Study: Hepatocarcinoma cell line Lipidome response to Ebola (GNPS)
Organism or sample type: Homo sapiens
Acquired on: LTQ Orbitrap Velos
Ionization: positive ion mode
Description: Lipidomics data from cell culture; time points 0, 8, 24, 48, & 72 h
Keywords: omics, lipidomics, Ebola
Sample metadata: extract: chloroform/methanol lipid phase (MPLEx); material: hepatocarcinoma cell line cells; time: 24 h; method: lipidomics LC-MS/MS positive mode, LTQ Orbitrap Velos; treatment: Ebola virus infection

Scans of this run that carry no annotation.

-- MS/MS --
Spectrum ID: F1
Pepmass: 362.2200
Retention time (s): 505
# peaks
97.1276 65
99.0389 73
101.0885 56
113.0970 60
115.0918 25
117.1560 25
119.1199 431
123.1357 31
131.0013 22
157.1221 61
240.2951 437
241.3038 999
243.2750 52
287.1666 24
299.3076 31
302.2708 42
326.3931 27
327.2823 50
345.2451 330

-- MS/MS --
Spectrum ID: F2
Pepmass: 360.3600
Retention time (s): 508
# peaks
119.0857 325
240.2690 159
242.2849 7
360.3629 999

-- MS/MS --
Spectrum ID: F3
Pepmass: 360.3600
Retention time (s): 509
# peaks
119.0621 456
240.2837 999
343.1830 103

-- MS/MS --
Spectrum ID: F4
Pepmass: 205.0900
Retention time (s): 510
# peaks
83.1072 20
95.1124 54
111.0345 34
123.1356 39
135.1230 123
145.1223 149
147.1507 162
149.0874 999
159.1337 82
163.1548 346
163.9566 61
177.1144 270
187.1917 699

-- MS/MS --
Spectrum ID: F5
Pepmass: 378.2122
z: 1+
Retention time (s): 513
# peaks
81.0201 100
95.1261 113
97.0840 430
99.0538 560
101.1176 232
109.0401 109
111.0201 320
113.1359 312
115.0329 487
123.0966 318
131.0772 87
139.0310 145
142.1550 215
155.1987 130
159.1671 96
171.1097 88
191.2107 123
195.1869 442
196.2365 119
234.1981 103
248.0937 449
287.1636 85
318.2048 206
322.1529 117
343.2609 196
359.4249 144
360.2745 999
361.2075 780

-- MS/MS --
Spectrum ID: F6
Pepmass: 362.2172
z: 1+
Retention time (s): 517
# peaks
79.0651 34
91.1236 31
99.0335 252
101.1300 100
111.0541 79
113.0777 135
115.1532 124
119.1003 65
123.0455 116
127.1237 35
136.0622 120
141.0999 77
151.1399 53
157.0805 128
181.1541 52
232.1778 56
260.2013 56
271.1723 29
285.2241 41
295.2673 52
302.2025 74
303.1015 33
316.7996 31
327.1525 133
334.3805 31
343.3458 74
344.3548 342
345.1758 999

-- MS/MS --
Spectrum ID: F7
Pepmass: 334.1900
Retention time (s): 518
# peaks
97.0827 219
99.1325 144
101.0785 340
109.1230 180
111.0532 239
113.1299 273
115.1385 355
141.1683 105
149.0773 279
157.1324 282
167.0741 121
169.0704 234
171.1829 253
173.0500 90
181.1177 66
187.2155 157
209.0854 69
222.0314 64
241.2150 64
257.2470 127
267.1769 93
271.1524 104
274.2041 177
276.1703 149
293.1328 63
299.2327 290
316.1735 999
317.1582 841

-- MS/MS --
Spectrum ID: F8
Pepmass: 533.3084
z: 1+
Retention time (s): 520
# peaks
289.1623 50
293.2300 49
329.2879 54
341.2696 47
343.2595 85
345.2390 47
375.1944 55
401.2695 47
403.1789 151
419.2729 86
433.3967 59
435.2383 50
445.3058 234
456.2134 74
457.2363 50
459.3174 70
471.5387 61
473.2474 275
475.2691 161
487.3773 90
489.3188 78
497.3369 117
498.3725 143
503.3359 48
515.3793 999
516.2672 248
522.0269 49
524.8630 401

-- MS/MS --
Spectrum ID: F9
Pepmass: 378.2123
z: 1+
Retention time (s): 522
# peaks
99.0358 495
101.1015 304
109.0710 87
111.0253 305
113.0611 379
115.0536 546
121.1627 79
131.0832 160
137.1042 178
141.1783 322
155.1558 157
157.0793 567
171.1219 80
191.1755 82
195.1830 211
205.1475 81
231.1604 102
248.0937 583
280.1965 73
316.3377 152
318.1728 221
319.1937 101
327.0824 75
342.3741 149
343.3845 112
359.4000 212
360.2258 999
361.2195 796

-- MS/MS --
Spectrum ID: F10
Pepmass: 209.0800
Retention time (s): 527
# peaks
113.1535 38
123.1298 24
135.1698 38
149.0179 777
167.0263 447
182.1735 58
189.8760 25
191.0726 999
191.9237 20

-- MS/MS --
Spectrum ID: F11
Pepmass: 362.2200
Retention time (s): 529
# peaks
119.1003 722
120.0863 452
240.2923 499
241.3042 999
242.2821 235
243.3066 267
345.2949 58

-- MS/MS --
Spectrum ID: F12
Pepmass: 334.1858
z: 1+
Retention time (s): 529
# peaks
99.0884 124
113.1266 149
115.0574 112
123.1000 101
124.9381 61
129.0699 45
131.1197 42
137.0713 56
141.0208 95
149.0956 118
157.0836 139
167.1650 55
169.1453 263
171.1264 243
173.2115 46
178.1943 58
204.0803 80
240.9486 67
258.2872 42
267.0455 52
271.2310 66
274.3337 104
276.3290 71
288.2762 108
298.2991 52
299.1857 193
316.2901 632
317.2682 999

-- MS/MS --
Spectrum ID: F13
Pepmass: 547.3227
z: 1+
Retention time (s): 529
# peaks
95.0853 40
97.0646 23
97.1012 34
99.0444 25
109.1014 37
111.0807 20
121.1014 36
123.0416 49
123.0808 33
123.1160 27
133.0857 39
135.1165 29
146.9819 999
147.9851 29
149.1327 22
169.0872 21
181.0838 23
341.3055 487
342.3095 234
467.3307 22
487.2799 558
488.2832 311
529.4655 51

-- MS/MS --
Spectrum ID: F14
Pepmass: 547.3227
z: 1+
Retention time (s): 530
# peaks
311.2204 23
417.2512 65
459.3593 37
485.4600 20
487.3428 999
488.3448 414
489.3895 45
501.4642 21
511.3944 25
512.3745 27
528.4849 32
529.4630 267
530.3718 143
538.8464 22

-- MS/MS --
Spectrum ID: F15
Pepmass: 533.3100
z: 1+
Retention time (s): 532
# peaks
211.1743 49
255.1894 53
319.0948 59
343.2863 76
347.2832 74
375.3117 49
389.0720 46
401.2683 72
403.3116 257
419.3620 62
433.4055 72
445.3717 190
457.3826 95
459.4048 69
471.4207 78
473.3198 318
474.6845 49
475.3133 142
487.5120 110
488.7767 52
489.5022 66
497.3077 170
498.2710 144
514.8351 354
515.4545 999
516.3759 267
521.7877 73
524.8652 246

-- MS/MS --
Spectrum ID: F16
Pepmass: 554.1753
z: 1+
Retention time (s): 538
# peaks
123.1208 59
309.1722 89
321.2437 71
322.2057 61
325.2807 69
365.2678 72
377.3711 63
381.2060 56
383.3126 57
393.0503 61
395.3097 66
421.4659 94
423.4099 77
424.3455 102
465.4686 60
466.3703 65
479.3944 57
491.4476 59
493.3278 216
494.3287 182
495.4121 76
496.3553 172
507.4195 60
519.4558 157
535.4835 360
536.4517 542
537.5131 999
542.6380 66

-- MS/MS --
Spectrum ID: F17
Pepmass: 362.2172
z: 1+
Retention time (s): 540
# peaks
95.0196 61
97.0127 150
99.0659 224
101.1090 171
109.1427 36
111.1343 99
113.0937 193
114.9674 68
119.0802 324
120.0884 179
123.1348 112
137.1632 58
141.0616 57
157.0911 215
169.1778 40
171.0941 40
181.1964 48
191.1232 38
215.0764 69
232.1117 74
240.2742 319
241.2831 462
298.8092 81
302.2385 65
327.2403 130
343.2220 81
344.3052 510
345.1584 999

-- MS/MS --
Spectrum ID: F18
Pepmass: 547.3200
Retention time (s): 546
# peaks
237.1809 40
311.1947 67
333.2077 43
341.1468 41
357.1846 48
359.3272 46
417.2855 280
431.3003 43
433.1565 63
443.3017 65
447.4199 58
459.3439 154
471.3568 43
473.4198 75
486.6825 69
487.3444 382
488.4310 126
489.3984 149
501.4318 89
502.6883 41
503.4884 106
511.4931 102
512.2944 106
517.2349 70
528.5164 162
529.4462 999
530.4034 435
538.7203 49

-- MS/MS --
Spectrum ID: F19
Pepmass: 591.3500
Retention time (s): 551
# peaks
359.2980 58
389.4048 59
403.2686 101
417.2741 58
433.3375 83
445.2873 57
447.3777 92
461.2697 307
475.3508 58
477.4340 86
487.5305 65
491.3745 55
503.4917 192
515.4204 90
517.3947 80
529.5452 126
530.7884 52
531.4438 231
533.3863 235
535.3779 54
545.6716 78
547.4531 83
555.4047 112
556.5038 82
572.8501 230
573.4933 999
574.4907 562
582.9244 51

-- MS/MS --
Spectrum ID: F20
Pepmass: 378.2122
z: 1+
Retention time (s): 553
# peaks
91.0831 79
95.1014 189
97.1265 538
99.0653 660
101.0865 179
109.1019 120
113.0756 418
115.1362 413
122.9968 407
135.1417 75
141.1483 308
142.1389 130
153.1367 69
155.1387 100
156.9885 391
185.2224 113
231.1292 222
239.2520 73
248.1934 337
290.2102 140
304.2645 87
320.2783 170
336.1276 142
342.3250 139
343.3107 263
359.3272 205
360.1995 999
361.2705 638

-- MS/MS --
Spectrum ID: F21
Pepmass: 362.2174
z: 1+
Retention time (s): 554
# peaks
95.1248 47
97.0757 123
99.0249 233
109.1247 44
111.1503 69
113.0536 142
119.1124 93
120.1046 51
123.0843 146
137.1264 39
139.0875 50
141.1336 48
155.0951 30
157.0235 147
159.0922 26
181.2050 74
215.0917 51
232.2126 39
243.2498 37
287.1424 28
295.1487 42
299.1502 31
301.2209 28
302.2169 81
316.1860 37
327.2299 96
344.0924 383
345.1529 999

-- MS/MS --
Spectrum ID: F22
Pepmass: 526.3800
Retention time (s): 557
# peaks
104.1070 439
105.1103 159
184.0737 999
185.0773 371
186.0780 262
258.1108 20
508.3680 196
526.3777 734

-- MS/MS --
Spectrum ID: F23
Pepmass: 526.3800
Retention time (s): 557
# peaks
184.0868 370
185.0932 130
186.1109 49
507.4669 896
508.4303 999
509.0773 49

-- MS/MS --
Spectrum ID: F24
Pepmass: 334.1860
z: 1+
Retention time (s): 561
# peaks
97.1262 360
99.0408 258
109.1119 106
113.1234 239
115.1249 76
123.1305 62
125.0668 58
141.0493 139
149.1742 233
157.1591 134
167.0634 127
169.1562 321
171.0935 237
173.1210 77
187.1844 63
192.9001 71
199.2126 80
203.9927 73
236.1217 55
243.2533 63
274.2336 125
276.2868 67
289.2439 62
290.1777 51
298.1770 126
299.3366 148
316.2563 780
317.1672 999

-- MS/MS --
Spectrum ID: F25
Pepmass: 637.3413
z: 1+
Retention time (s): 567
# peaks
165.0314 142
229.0995 26
241.0631 77
297.1258 113
353.1885 999
393.0869 23
525.1515 26
525.2213 253
581.2833 973
637.3430 958

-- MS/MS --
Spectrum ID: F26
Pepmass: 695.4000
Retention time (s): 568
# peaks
99.0437 21
123.0415 26
353.1893 56
581.2814 142
637.3422 999
695.3974 488

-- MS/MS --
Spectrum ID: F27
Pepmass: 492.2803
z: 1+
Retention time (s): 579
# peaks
111.0831 158
113.1139 230
115.1386 105
123.0981 244
141.1489 98
155.0810 74
157.1201 236
215.1279 85
248.1497 122
319.3235 81
362.2771 620
404.3988 129
415.1897 84
417.2984 87
429.4012 75
430.5122 76
432.2880 392
433.3679 100
434.4503 106
446.4068 116
447.3213 111
456.4313 103
457.2925 311
473.4441 442
474.4428 999
475.2856 752
483.1105 112
483.9624 124

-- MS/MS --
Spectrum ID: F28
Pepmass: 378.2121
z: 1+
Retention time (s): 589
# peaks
95.0819 107
97.1264 423
99.0453 593
101.1404 294
109.1341 143
113.0513 502
115.1488 687
123.1286 503
125.1174 86
131.1171 116
137.1512 115
139.0562 134
141.1114 291
142.1306 183
155.1877 174
157.1046 246
231.1839 93
248.1772 377
287.1937 83
304.1598 144
311.2347 137
318.2291 156
342.2607 151
343.2875 280
350.2155 155
359.3617 248
360.3418 999
361.2379 488

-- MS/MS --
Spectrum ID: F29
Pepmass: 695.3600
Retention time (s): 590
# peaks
237.1180 114
307.1764 118
335.2589 115
363.2802 110
391.3392 119
393.2556 139
407.2899 180
409.2561 133
421.2656 145
449.3104 133
451.2599 180
507.4182 171
509.4492 135
523.3237 140
563.4443 167
565.3983 353
579.1740 155
581.5037 131
607.5403 171
621.5288 116
635.4153 353
637.2662 269
642.1605 105
651.4420 192
659.4631 121
677.2619 999
678.7446 159
686.8541 185

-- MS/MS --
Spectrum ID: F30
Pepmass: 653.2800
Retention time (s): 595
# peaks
329.0977 99
369.1832 33
385.1607 39
409.0640 82
541.1581 371
597.2205 999
653.2836 682

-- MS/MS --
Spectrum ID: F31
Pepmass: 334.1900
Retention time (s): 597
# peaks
97.0647 999
99.0439 615
101.0596 612
111.0807 381
113.0597 493
115.0756 937
119.0856 341
129.9435 260
156.8862 291
162.1499 251
169.0868 641
203.8528 303
203.9530 316
226.8940 281
229.9507 319
316.1859 471

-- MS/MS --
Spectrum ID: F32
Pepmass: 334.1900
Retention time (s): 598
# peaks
97.1246 186
99.0519 142
101.1316 180
109.1226 142
111.1130 137
113.0536 139
115.0556 234
123.0968 126
131.0680 81
141.1659 66
149.0835 194
155.1034 59
157.1114 111
167.0498 153
169.1650 218
171.1523 271
181.0542 82
204.2419 210
225.1759 62
257.2625 70
260.1538 62
271.1977 69
274.2255 168
288.3385 104
292.3317 76
299.2525 119
316.2756 710
317.1143 999

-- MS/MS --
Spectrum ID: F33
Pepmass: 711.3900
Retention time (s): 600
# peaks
123.0415 23
369.1831 999
447.1701 301
597.2736 31
621.3102 51
653.3370 103

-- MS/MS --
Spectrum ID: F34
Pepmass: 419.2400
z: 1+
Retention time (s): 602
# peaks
97.0642 348
99.0442 329
107.0860 311
108.0881 298
109.1016 484
121.1191 261
123.0809 999
123.1170 317
137.0967 376
394.7516 283
401.3073 609

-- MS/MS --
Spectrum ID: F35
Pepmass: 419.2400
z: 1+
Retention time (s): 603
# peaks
99.1374 37
113.0074 53
123.0708 120
195.1483 36
205.1856 49
209.1041 52
255.1676 44
261.1367 40
265.2640 37
275.1422 97
291.2580 42
303.2432 45
305.1474 55
319.2570 54
331.2737 146
347.2602 40
357.3425 61
359.1547 236
361.1667 147
363.2398 233
373.3340 107
375.3117 98
383.2357 182
384.2597 75
391.2579 37
400.4348 92
401.3068 999
402.2953 343

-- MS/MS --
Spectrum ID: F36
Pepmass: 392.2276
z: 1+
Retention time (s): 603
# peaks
97.1034 133
99.0502 196
101.1129 108
111.1272 100
113.0804 394
125.1277 76
127.0633 122
149.0982 252
150.1490 148
157.1428 204
167.1934 61
169.0906 94
195.2109 91
245.1540 75
261.2441 77
262.2551 110
279.2208 172
280.2452 353
329.2130 131
332.4006 161
341.2220 63
347.4265 76
356.3768 169
357.3016 340
373.4052 183
374.3239 999
375.3266 998
384.2431 69

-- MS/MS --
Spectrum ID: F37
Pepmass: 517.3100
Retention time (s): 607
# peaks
123.0770 141
197.1449 99
237.0586 130
253.1272 118
255.1847 110
267.1633 117
271.1481 139
285.1964 89
300.2906 89
311.2031 129
325.2907 142
327.1093 195
329.1698 161
345.3099 98
385.1047 184
387.1837 464
429.3833 174
441.3517 198
443.3604 255
457.2543 451
459.4109 255
471.5488 131
473.2175 210
481.3898 190
482.3709 257
498.5792 110
499.4070 999
500.3336 662

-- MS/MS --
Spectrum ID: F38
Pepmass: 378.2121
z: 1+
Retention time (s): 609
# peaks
97.1264 509
99.0508 883
101.0654 267
109.1449 188
111.1234 370
113.1507 538
115.1405 617
123.0133 416
129.1248 115
131.1158 151
137.1464 112
139.1703 123
141.0811 661
142.1823 233
153.1665 114
155.1629 179
157.0275 590
171.2009 104
209.1862 100
231.1853 144
248.2124 356
280.0409 100
318.1930 333
336.4031 104
343.2410 240
359.3826 99
360.3458 999
361.2185 635

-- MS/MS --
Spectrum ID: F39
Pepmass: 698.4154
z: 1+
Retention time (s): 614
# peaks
191.1099 45
452.1865 179
508.2119 318
586.2512 90
642.3103 999

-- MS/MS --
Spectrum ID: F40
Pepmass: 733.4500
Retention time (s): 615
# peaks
184.1298 123
387.3702 165
413.1727 119
419.2700 138
487.5021 131
489.2711 170
503.2078 122
505.3825 158
515.4138 127
559.3959 119
575.1678 153
591.3304 122
601.4876 150
603.4177 697
604.4495 153
615.4254 125
619.3817 132
629.6787 144
635.3774 120
645.3669 205
659.4433 190
673.4572 555
675.3675 364
697.1426 131
698.4597 247
715.4359 999
716.4816 773
724.8530 169

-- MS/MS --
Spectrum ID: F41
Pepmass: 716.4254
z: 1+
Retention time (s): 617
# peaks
151.0080 41
165.1421 31
179.1658 38
191.1435 105
207.1487 646
285.1375 106
409.3461 31
410.2155 999
466.3059 52
503.3024 31
508.3347 85
511.6865 30
546.1663 32
547.1699 45
548.2928 547
586.4183 73
602.6305 31
604.3572 178
642.2726 70
656.5999 68
657.3974 32
658.6107 88
660.3917 510
671.8898 36
681.4880 142
697.7972 71
698.7900 253
699.6231 224

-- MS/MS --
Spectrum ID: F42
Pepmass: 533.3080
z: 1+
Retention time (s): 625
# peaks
255.0861 61
271.0317 56
307.2765 59
329.2159 62
333.1584 63
343.1027 64
345.1434 72
377.2383 56
403.1663 349
413.2022 61
431.3385 64
433.3519 87
445.2756 191
459.3154 98
471.3504 98
473.3017 255
475.3228 180
479.3173 55
489.2743 110
496.7812 69
497.4811 135
498.3857 166
505.4637 61
514.5966 200
515.3970 999
516.3532 374
522.0546 95
524.9299 408

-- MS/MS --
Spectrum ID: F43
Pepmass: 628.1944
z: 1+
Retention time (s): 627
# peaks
207.1225 76
223.0496 517
225.0653 75
241.1135 50
297.1731 44
323.3179 36
353.0837 34
355.1026 179
371.0897 999
372.1436 35
389.2371 56
437.3911 37
445.1387 465
482.4460 35
495.2944 43
497.2994 75
498.5217 38
551.4404 46
553.4165 47
567.4531 39
568.3545 35
570.5851 36
571.4487 32
592.3776 131
593.2612 591
609.5723 111
610.5656 201
611.5342 313

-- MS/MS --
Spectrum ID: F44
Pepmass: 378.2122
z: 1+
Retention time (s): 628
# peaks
85.1129 108
93.0974 67
95.1171 136
97.0967 434
99.0966 623
111.1235 219
113.0426 443
121.0701 70
125.1535 194
137.1693 65
141.0594 219
153.1021 99
155.1833 63
157.0699 297
165.1119 83
231.2254 107
248.2466 541
262.2351 105
290.3574 156
304.2466 65
318.1227 135
320.2356 109
325.1419 61
331.8771 129
343.3094 125
359.6536 122
360.3164 999
361.3072 720

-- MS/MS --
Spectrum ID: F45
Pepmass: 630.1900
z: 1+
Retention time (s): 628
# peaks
223.1089 299
224.1216 168
225.0319 172
297.0508 144
309.1617 103
311.2394 100
355.1830 110
371.0978 342
372.0504 195
373.1454 999
425.3377 135
439.3094 112
445.0012 137
446.1894 120
447.0701 356
457.2708 104
497.3556 98
499.3181 141
500.2975 110
541.4341 121
542.3879 150
569.3779 123
572.4944 103
594.1569 260
595.2606 952
611.6531 399
612.5177 710
613.3558 714

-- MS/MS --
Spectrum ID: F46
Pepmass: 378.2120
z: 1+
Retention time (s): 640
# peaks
93.1120 98
97.0419 473
101.0987 423
109.1332 125
111.1003 260
113.1281 529
115.0832 654
125.0848 185
131.0594 103
137.1078 130
139.0958 173
141.0803 268
142.1180 85
155.1200 157
157.0873 420
231.1998 150
248.1872 331
262.1836 100
290.2424 92
311.3065 115
318.2065 178
320.0599 151
332.2940 109
336.2380 142
343.2074 96
359.2437 229
360.2583 999
361.3044 915

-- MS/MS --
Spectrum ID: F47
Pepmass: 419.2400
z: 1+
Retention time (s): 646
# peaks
123.0631 68
141.0795 24
158.1747 24
165.1811 24
177.2149 36
181.1181 26
195.1471 29
205.2469 28
275.1551 56
277.1233 25
289.2548 35
299.2208 52
317.3750 35
319.3377 49
331.2547 123
337.2038 38
342.3927 29
345.4067 37
359.1800 123
361.2154 108
363.1725 250
373.3629 91
375.2398 79
377.2176 51
384.4173 37
391.4148 38
401.3058 999
402.2359 247

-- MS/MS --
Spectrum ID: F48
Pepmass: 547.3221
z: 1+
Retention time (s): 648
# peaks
195.1113 42
237.1451 97
279.3272 42
311.3371 99
343.1704 56
373.0892 49
377.3362 44
379.1484 48
387.2930 49
415.3285 70
417.3438 199
427.4442 45
443.1618 42
459.4659 110
470.4268 42
471.3074 72
473.2723 68
485.5255 104
487.2602 265
489.2571 210
501.5558 112
503.3734 86
511.3996 75
512.3903 113
528.5035 105
529.4301 999
530.3503 453
539.0044 59

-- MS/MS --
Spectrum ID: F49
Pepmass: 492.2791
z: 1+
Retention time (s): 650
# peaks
111.1229 98
115.1393 70
123.1288 127
141.1310 46
155.0305 46
157.0938 150
179.1860 45
181.1858 46
248.0938 52
317.2091 54
361.3846 47
362.2826 490
416.4651 70
417.3241 62
418.4808 67
430.4115 49
432.2538 339
434.4465 54
438.6931 47
445.4533 71
446.4177 45
455.2412 45
456.4342 115
457.2987 181
473.4589 323
474.4036 999
475.3441 489
483.3380 89

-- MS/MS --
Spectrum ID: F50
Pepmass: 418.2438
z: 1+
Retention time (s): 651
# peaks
99.1344 139
101.0727 46
111.1108 60
113.1221 85
123.1251 92
139.1787 85
141.1145 31
153.1622 64
157.1609 123
169.0570 48
181.1274 32
288.3224 38
341.1578 133
343.2797 50
355.3108 63
358.2455 66
360.2406 39
362.3282 40
365.3301 46
367.2498 35
372.3764 31
373.2734 41
374.2393 36
376.2611 31
383.2278 236
399.2506 112
400.3313 316
401.2283 999

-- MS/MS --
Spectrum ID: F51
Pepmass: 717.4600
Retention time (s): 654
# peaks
191.1723 88
410.1718 31
532.1624 75
588.3625 33
643.8486 53
644.4672 260
699.5373 118
700.4954 999
701.0957 24
